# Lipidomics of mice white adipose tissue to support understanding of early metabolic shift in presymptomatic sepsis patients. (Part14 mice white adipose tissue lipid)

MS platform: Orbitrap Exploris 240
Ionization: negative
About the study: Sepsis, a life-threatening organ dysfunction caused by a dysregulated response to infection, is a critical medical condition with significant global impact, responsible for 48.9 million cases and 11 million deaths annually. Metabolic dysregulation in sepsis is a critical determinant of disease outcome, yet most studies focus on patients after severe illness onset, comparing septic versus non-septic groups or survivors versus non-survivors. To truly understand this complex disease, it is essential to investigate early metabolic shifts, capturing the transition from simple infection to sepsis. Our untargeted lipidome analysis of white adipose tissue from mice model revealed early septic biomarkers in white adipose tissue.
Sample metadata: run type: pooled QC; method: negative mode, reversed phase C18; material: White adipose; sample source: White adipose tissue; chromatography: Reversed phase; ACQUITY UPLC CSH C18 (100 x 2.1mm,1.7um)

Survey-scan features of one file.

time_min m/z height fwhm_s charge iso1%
2.82 651.104 4.9e6 5 1 53
2.90 744.047 7.4e6 10 1 65
2.90 734.018 6.0e6 10 1 58
2.91 725.122 1.7e7 9 1 63
2.92 1274.225 7.9e6 8 - -
2.94 655.159 1.9e8 5 1 60
2.94 202.079 8.7e6 6 1 12
2.94 645.130 7.8e6 11 1 50
2.95 313.078 4.1e8 5 1 25
2.95 239.060 7.4e7 5 - -
2.95 297.047 4.0e7 5 - -
2.95 223.028 3.8e7 5 - -
2.95 387.097 2.9e7 5 1 31
2.95 240.059 9.4e6 5 1 8
2.95 298.047 7.8e6 5 - -
2.95 241.056 7.4e6 5 - -
2.95 681.156 6.8e6 5 1 56
2.95 224.027 5.6e6 5 1 9
2.95 299.043 4.5e6 5 1 20
2.96 1272.225 6.7e6 8 1 115
2.96 1275.224 5.7e6 8 1 63
3.00 745.118 5.7e6 7 - -
3.00 746.118 4.5e6 6 1 74
3.02 754.076 4.8e6 10 1 65
3.04 595.101 3.5e7 4 1 56
3.05 482.166 4.3e6 4 1 24
3.07 416.074 4.5e6 4 1 19
3.13 725.122 5.3e6 3 1 58
3.15 745.118 9.2e6 3 1 66
3.15 655.068 5.5e6 4 1 59
3.16 717.105 4.1e6 5 1 68
3.18 723.595 4.4e7 3 1 46
3.18 722.598 9.4e6 4 - -
3.18 311.169 4.8e6 4 1 16
3.18 325.184 4.5e6 4 1 21
3.18 731.066 3.9e6 5 1 65
3.19 671.099 3.3e7 5 1 62
3.20 597.079 4.2e6 4 1 50
3.21 641.107 5.8e7 3 1 55
3.21 373.045 1.5e7 9 1 28
3.21 482.166 4.2e6 7 1 28
3.26 581.140 4.2e7 9 1 52
3.26 647.109 1.3e7 3 1 57
3.26 725.125 1.2e7 5 1 58
3.26 1223.271 9.1e6 3 1 114
3.26 700.020 6.2e6 4 1 66
3.26 674.128 4.2e6 3 1 57
3.26 710.050 4.0e6 3 1 57
3.27 521.082 1.7e8 4 1 50
3.27 611.132 6.1e7 4 1 57
3.27 657.137 2.0e7 4 1 59
3.27 567.088 7.8e6 4 1 43
3.27 681.096 4.1e6 4 1 51
3.28 535.134 5.1e7 5 1 51
3.28 202.079 8.9e6 5 1 10
3.29 445.084 5.6e8 4 1 43
3.29 651.103 1.5e7 5 1 50
3.29 449.079 1.3e7 4 1 26
3.29 571.111 9.5e6 5 1 59
3.29 461.116 3.9e6 5 - -
3.29 491.090 3.8e6 4 1 33
3.30 670.028 1.3e7 5 1 59
3.30 680.057 8.1e6 6 1 50
3.30 659.999 5.8e6 5 1 56
3.31 223.028 1.1e7 5 - -
3.31 297.047 4.2e6 6 - -
3.36 731.066 1.1e7 3 1 68
3.36 641.107 5.8e6 3 1 62
3.36 821.115 5.1e6 3 1 70
3.37 717.105 2.0e7 3 1 64
3.37 671.099 1.4e7 3 1 65
3.37 785.092 4.2e6 4 1 63
3.41 657.138 3.0e7 7 1 57
3.47 725.125 1.3e7 8 1 55
3.47 738.995 4.0e6 7 - -
3.48 521.082 3.5e8 3 1 51
3.48 611.132 9.9e7 4 1 57
3.48 671.099 3.8e7 3 1 61
3.48 567.088 2.2e7 4 1 47
3.48 1276.184 1.1e7 5 1 120
3.48 593.122 7.8e6 4 1 54
3.48 202.079 6.5e6 4 1 11
3.48 717.105 5.8e6 3 1 55
3.48 743.138 4.3e6 3 1 66
3.48 639.128 4.2e6 3 1 51
3.48 589.070 4.0e6 3 1 45
3.49 647.109 1.4e7 5 1 54
3.50 727.097 1.1e7 6 1 65
3.50 735.996 8.0e6 7 1 56
3.50 674.128 6.0e6 6 1 57
3.51 746.025 1.1e7 7 1 57
3.51 756.054 6.1e6 7 1 57
3.55 707.076 8.0e6 4 1 60
3.55 785.092 5.0e6 4 1 62
3.55 741.062 4.4e6 4 1 67
3.55 759.987 4.0e6 4 1 67
3.60 681.078 4.9e6 4 1 51
3.74 521.081 4.0e6 5 1 49
3.75 808.037 6.5e6 18 1 73
3.75 811.035 4.6e6 18 1 76
